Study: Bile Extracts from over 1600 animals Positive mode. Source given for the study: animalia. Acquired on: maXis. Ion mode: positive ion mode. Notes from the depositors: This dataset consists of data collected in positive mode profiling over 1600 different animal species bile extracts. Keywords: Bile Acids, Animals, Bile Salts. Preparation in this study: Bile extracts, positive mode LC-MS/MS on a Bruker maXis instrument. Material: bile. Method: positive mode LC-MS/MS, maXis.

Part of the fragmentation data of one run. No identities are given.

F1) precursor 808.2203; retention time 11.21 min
large (50-100%)	226.9522; 421.2265
medium (10-50%)	158.9663; 177.1232; 229.1289; 270.9789; 343.2243; 421.2976; 464.9630; 741.4557; 743.4839; 804.6553; 805.6172; 805.6904

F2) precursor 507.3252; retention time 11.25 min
large (50-100%)	507.3248
small (0-10%)	111.0891; 146.9474; 155.0738; 158.9763; 199.0873

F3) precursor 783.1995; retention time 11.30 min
large (50-100%)	783.2036
medium (10-50%)	764.1978; 764.5068; 779.1928
small (0-10%)	226.9550; 648.5498; 763.8463; 764.8588; 779.5327; 780.5321; 780.6542; 781.2971; 781.5704; 781.6786

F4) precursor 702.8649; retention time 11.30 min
large (50-100%)	226.9527
medium (10-50%)	158.9677
small (0-10%)	225.1061; 226.8965; 227.9545; 244.9708; 294.9395; 297.2648; 319.1937; 319.2247; 362.9061; 421.2278; 629.5146; 699.6523

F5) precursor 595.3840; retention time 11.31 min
large (50-100%)	595.3810
small (0-10%)	158.9702; 199.1414; 387.3935; 592.5577; 593.3621

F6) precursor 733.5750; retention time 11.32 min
large (50-100%)	365.2319; 421.2268; 733.5713
medium (10-50%)	158.9644; 226.9514; 321.1443; 366.2244; 367.2440; 422.2325; 731.5696
small (0-10%)	237.1005; 362.9161; 369.3546; 460.9973

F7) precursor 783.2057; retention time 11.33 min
large (50-100%)	783.2017
medium (10-50%)	226.9510; 764.1985; 764.5385; 779.6223; 781.5412
small (0-10%)	186.1285; 764.8533; 779.2097; 779.5155; 779.8678; 780.2197; 780.5764; 781.6445

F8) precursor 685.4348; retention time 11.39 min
large (50-100%)	683.4318; 685.4349
medium (10-50%)	375.2495
small (0-10%)	195.0949; 207.0335; 293.2163; 301.2281; 335.1322; 421.2292; 619.5654; 681.5369; 681.5845; 683.5443; 683.6514

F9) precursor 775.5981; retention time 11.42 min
large (50-100%)	775.6089
medium (10-50%)	225.1095; 226.9543; 519.3667; 771.4641
small (0-10%)	225.0797; 421.2427; 519.3087; 551.4764; 551.5046; 573.4912; 705.5665; 706.5831; 772.4933

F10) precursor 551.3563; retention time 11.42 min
large (50-100%)	551.3547
small (0-10%)	213.0177; 326.3082; 347.0152; 425.1812; 466.2380

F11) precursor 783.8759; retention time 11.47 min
large (50-100%)	783.8772
medium (10-50%)	226.9543; 781.6082
small (0-10%)	243.9420; 421.2388; 648.5867; 714.5336; 764.1630; 764.2067; 764.5204; 779.2197; 780.2283; 780.6301; 781.6622

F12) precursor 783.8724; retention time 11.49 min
large (50-100%)	783.8694
medium (10-50%)	764.1963
small (0-10%)	186.1217; 226.9529; 335.1384; 516.3547; 764.5067; 764.5376; 764.8783; 780.6320; 780.6705; 781.5756; 781.6245; 781.6678

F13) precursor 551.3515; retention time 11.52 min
large (50-100%)	551.3514
small (0-10%)	153.1074; 177.0726; 281.0485; 494.2958

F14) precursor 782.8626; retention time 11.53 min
large (50-100%)	782.8651
medium (10-50%)	233.1816; 371.2407; 467.3162; 644.5848; 647.5382; 648.5472; 764.5218; 778.8467; 779.2314; 779.5212; 779.8604; 780.1576; 780.6320

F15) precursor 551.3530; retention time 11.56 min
large (50-100%)	551.3517
small (0-10%)	213.0129; 232.0960; 280.9912; 335.0919

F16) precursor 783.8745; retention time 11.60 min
large (50-100%)	783.8745
small (0-10%)	157.1059; 158.9700; 226.9560; 554.3571; 647.5507; 648.5745; 670.4767; 728.5003; 764.1912; 764.5334; 764.8704; 781.5449; 781.6433

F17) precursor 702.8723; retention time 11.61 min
large (50-100%)	226.9521
medium (10-50%)	158.9668; 294.9356; 319.2248; 333.2029
small (0-10%)	227.9497; 228.9538; 319.1761; 320.2262; 321.2245; 334.2025; 335.2181; 362.9345; 700.6317

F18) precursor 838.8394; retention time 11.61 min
large (50-100%)	226.9504
medium (10-50%)	158.9693; 295.9349; 362.9223; 430.9111
small (0-10%)	294.9373; 319.2359; 333.2180; 498.8915; 703.5334; 703.5749; 705.5182; 705.5660; 706.5767

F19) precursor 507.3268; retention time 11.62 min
large (50-100%)	507.3287
small (0-10%)	141.0584; 170.9600; 191.0230; 238.9083; 321.1423; 437.1828; 504.4707; 505.3314

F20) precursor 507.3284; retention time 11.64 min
large (50-100%)	507.3306
small (0-10%)	158.9693; 179.0310; 505.3524

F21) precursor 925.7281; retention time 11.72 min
large (50-100%)	925.7393
medium (10-50%)	226.9514; 857.6918; 921.7507; 922.7606; 923.7601
small (0-10%)	200.9601; 243.9476; 294.9642; 319.2169; 611.4763; 617.5137; 922.6947; 923.5570

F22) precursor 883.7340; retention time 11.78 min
large (50-100%)	881.7143; 883.7260
medium (10-50%)	135.0067; 226.9564; 270.9583; 421.2281
small (0-10%)	205.0803; 228.9584; 293.1932; 362.9247; 599.4671; 628.4258; 628.5108; 815.4513

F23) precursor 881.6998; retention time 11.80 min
large (50-100%)	881.7073
medium (10-50%)	226.9538
small (0-10%)	158.9683; 200.9502; 270.9651; 307.2075; 321.2387; 430.9173; 474.9480; 627.4753; 746.6633; 811.7056; 812.5773; 812.7003

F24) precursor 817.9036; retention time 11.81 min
large (50-100%)	421.2298
medium (10-50%)	422.2314; 815.5236
small (0-10%)	158.9740; 226.9529; 270.9568; 321.1388; 419.2640; 421.1154; 422.1721; 615.5728; 683.5794; 814.6687; 815.6944

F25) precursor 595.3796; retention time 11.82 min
large (50-100%)	595.3845
medium (10-50%)	158.9683; 310.2968
small (0-10%)	132.9937; 144.9961; 199.1274; 226.9547; 229.0132; 252.1641; 252.9562; 311.2954; 379.2563; 592.5286; 593.3812

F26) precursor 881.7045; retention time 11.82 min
large (50-100%)	881.7170
medium (10-50%)	226.9564; 270.9765; 307.2212
small (0-10%)	200.9440; 243.1699; 270.9373; 305.2118; 319.2073; 336.9302; 613.4841; 642.4691; 811.6910; 815.5170

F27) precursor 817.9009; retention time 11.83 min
large (50-100%)	421.2323
medium (10-50%)	421.1768; 422.2295
small (0-10%)	226.9545; 270.9859; 321.1380; 419.1744; 474.8961; 814.6676; 815.4479; 815.5059; 815.5888; 815.6967; 815.7526

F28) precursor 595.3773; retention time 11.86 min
large (50-100%)	595.3768
small (0-10%)	126.0993; 155.0701; 158.9688; 198.1262; 199.1415; 243.1134; 309.2981; 310.2839; 311.3154; 322.9717; 341.0033; 592.5417; 593.4734

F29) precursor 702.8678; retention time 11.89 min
large (50-100%)	226.9540
medium (10-50%)	158.9691; 333.2035; 335.2198
small (0-10%)	147.1235; 158.9362; 227.9592; 294.9354; 321.2352; 333.1469; 334.2102; 362.9296; 430.9080; 700.6054

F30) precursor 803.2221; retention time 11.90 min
large (50-100%)	803.2222
medium (10-50%)	226.9543; 801.6407
small (0-10%)	158.9710; 226.9071; 294.9438; 421.2247; 430.9162; 498.8890; 783.5334; 799.6515; 800.6416; 800.7676; 801.5308

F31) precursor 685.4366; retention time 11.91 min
large (50-100%)	683.4325; 685.4377
small (0-10%)	132.0472; 158.9717; 165.0155; 226.9236; 226.9598; 375.2198; 519.3001; 683.2998; 683.6044

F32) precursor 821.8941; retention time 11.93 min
large (50-100%)	421.2321
medium (10-50%)	226.9528; 422.2310
small (0-10%)	117.0984; 134.9987; 158.9682; 421.1389; 422.1550; 423.2309; 689.5508; 689.5854; 818.6861; 819.4662; 821.8998

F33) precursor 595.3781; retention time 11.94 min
large (50-100%)	595.3788
medium (10-50%)	158.9668; 226.9558; 310.3094
small (0-10%)	216.0838; 222.9754; 311.3020; 313.3170; 592.5667

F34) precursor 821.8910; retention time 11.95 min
large (50-100%)	421.2262
medium (10-50%)	226.9515; 321.1437; 422.2334
small (0-10%)	214.1472; 263.2025; 284.8908; 422.1821; 423.2324; 687.5715; 689.5847; 803.2264; 818.5049; 819.6491

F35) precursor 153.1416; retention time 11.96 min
large (50-100%)	153.1426
medium (10-50%)	125.1115
small (0-10%)	109.0805; 122.1090

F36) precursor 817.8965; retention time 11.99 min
large (50-100%)	421.2325
medium (10-50%)	422.2320; 815.5247
small (0-10%)	158.9739; 226.9570; 270.9755; 321.1437; 421.0724; 421.1164; 423.2343; 815.4347; 815.6423; 815.7734; 816.0087

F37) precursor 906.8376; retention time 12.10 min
large (50-100%)	226.9534
medium (10-50%)	158.9653; 294.9386; 362.9245; 430.9148; 498.9043
small (0-10%)	294.8922; 430.8547; 566.8915; 839.5325; 839.6458; 903.5186; 903.5757; 904.7603

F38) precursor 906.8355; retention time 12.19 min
large (50-100%)	226.9522
medium (10-50%)	283.0201; 294.9415; 362.9244; 430.9146; 498.8977
small (0-10%)	158.9667; 200.9554; 226.8937; 227.9613; 286.9842; 362.8508; 431.9190; 566.8726

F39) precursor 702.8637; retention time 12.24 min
large (50-100%)	226.9524
medium (10-50%)	158.9669; 362.9261
small (0-10%)	184.0762; 227.9571; 294.9389; 430.9094

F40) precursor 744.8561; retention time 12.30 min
large (50-100%)	200.9546
medium (10-50%)	158.9694; 184.0759; 226.9514; 336.9214
small (0-10%)	146.9891; 310.9347; 321.0551; 336.8651; 362.9260; 374.8972; 404.9176; 421.2278; 637.3546

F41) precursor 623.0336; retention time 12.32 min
large (50-100%)	540.0062; 623.0299
medium (10-50%)	200.9561; 287.9459; 331.9574; 393.9695; 413.9834; 455.9749; 475.9951; 477.9896; 558.0191
small (0-10%)	351.9636; 353.9621; 477.9494

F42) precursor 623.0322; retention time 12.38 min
large (50-100%)	540.0070; 623.0330
medium (10-50%)	125.9957; 331.9514; 351.9553; 393.9718; 413.9756; 415.9751; 455.9873; 475.9926; 477.9891; 539.9271; 541.0082; 558.0216

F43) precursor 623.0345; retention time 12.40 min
large (50-100%)	540.0048; 623.0304
medium (10-50%)	331.9555; 351.9618; 393.9733; 413.9757; 415.9636; 455.9881; 475.9923; 477.9854; 541.0109; 558.0099
small (0-10%)	353.9619; 457.9913

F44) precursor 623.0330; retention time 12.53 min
large (50-100%)	540.0052; 623.0323
medium (10-50%)	331.9516; 393.9711; 413.9773; 415.9741; 455.9888; 475.9904; 477.9901; 541.0132; 558.0181
small (0-10%)	287.9481; 289.9438; 457.9791

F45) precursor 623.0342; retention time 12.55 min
large (50-100%)	540.0068; 623.0328
medium (10-50%)	331.9521; 393.9734; 413.9770; 415.9741; 455.9902; 475.9920; 477.9905; 541.0097; 558.0187
small (0-10%)	289.9424; 351.9598; 457.9804

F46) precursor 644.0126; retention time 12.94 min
large (50-100%)	335.1229
medium (10-50%)	149.0261; 336.1207
small (0-10%)	252.9128; 265.1156; 331.2247; 334.8126; 335.0454; 349.0647; 602.0488

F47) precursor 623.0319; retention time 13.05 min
large (50-100%)	477.9874; 540.0061; 623.0321
medium (10-50%)	331.9551; 351.9572; 393.9653; 413.9759; 415.9742; 455.9861; 475.9951; 541.0074; 558.0165
small (0-10%)	289.9453; 291.9332

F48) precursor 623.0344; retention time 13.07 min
large (50-100%)	540.0061; 623.0328
medium (10-50%)	331.9559; 393.9706; 413.9736; 415.9721; 455.9860; 475.9939; 477.9890; 541.0115; 558.0195
small (0-10%)	289.9460; 351.9604; 457.9803

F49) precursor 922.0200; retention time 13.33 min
large (50-100%)	922.0073
medium (10-50%)	301.1448
small (0-10%)	301.1102; 305.1066; 309.2396

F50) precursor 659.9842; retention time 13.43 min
large (50-100%)	335.1266
medium (10-50%)	327.0780; 336.1275; 337.1345
small (0-10%)	328.0876; 334.9998; 337.1021; 349.0788; 403.2509

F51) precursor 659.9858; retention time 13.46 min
large (50-100%)	335.1228
medium (10-50%)	327.0867; 336.1322
small (0-10%)	149.0589; 151.0654; 327.0280; 328.0942; 331.1956; 335.0338; 335.2751; 338.0990; 435.0064; 626.7560

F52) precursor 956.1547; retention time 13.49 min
large (50-100%)	335.1231
medium (10-50%)	335.0532; 336.1311
small (0-10%)	355.1694; 422.2100; 622.0167; 661.8778

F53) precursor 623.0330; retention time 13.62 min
large (50-100%)	540.0059; 623.0336
medium (10-50%)	331.9524; 351.9579; 393.9718; 413.9752; 415.9709; 455.9886; 475.9963; 477.9886; 541.0118; 558.0150
small (0-10%)	287.9453; 457.9820

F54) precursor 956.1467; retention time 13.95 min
large (50-100%)	335.1216
medium (10-50%)	336.0897; 336.1306
small (0-10%)	159.9671; 335.0259; 335.2578; 337.1219; 578.9001; 596.5668; 714.8060

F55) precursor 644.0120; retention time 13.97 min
large (50-100%)	335.1280
medium (10-50%)	149.0253; 336.1345; 601.9978; 602.0341; 644.0062
small (0-10%)	305.1214; 339.2140; 617.9778

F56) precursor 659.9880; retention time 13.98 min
large (50-100%)	335.1268
medium (10-50%)	327.0753; 336.1302
small (0-10%)	337.1063
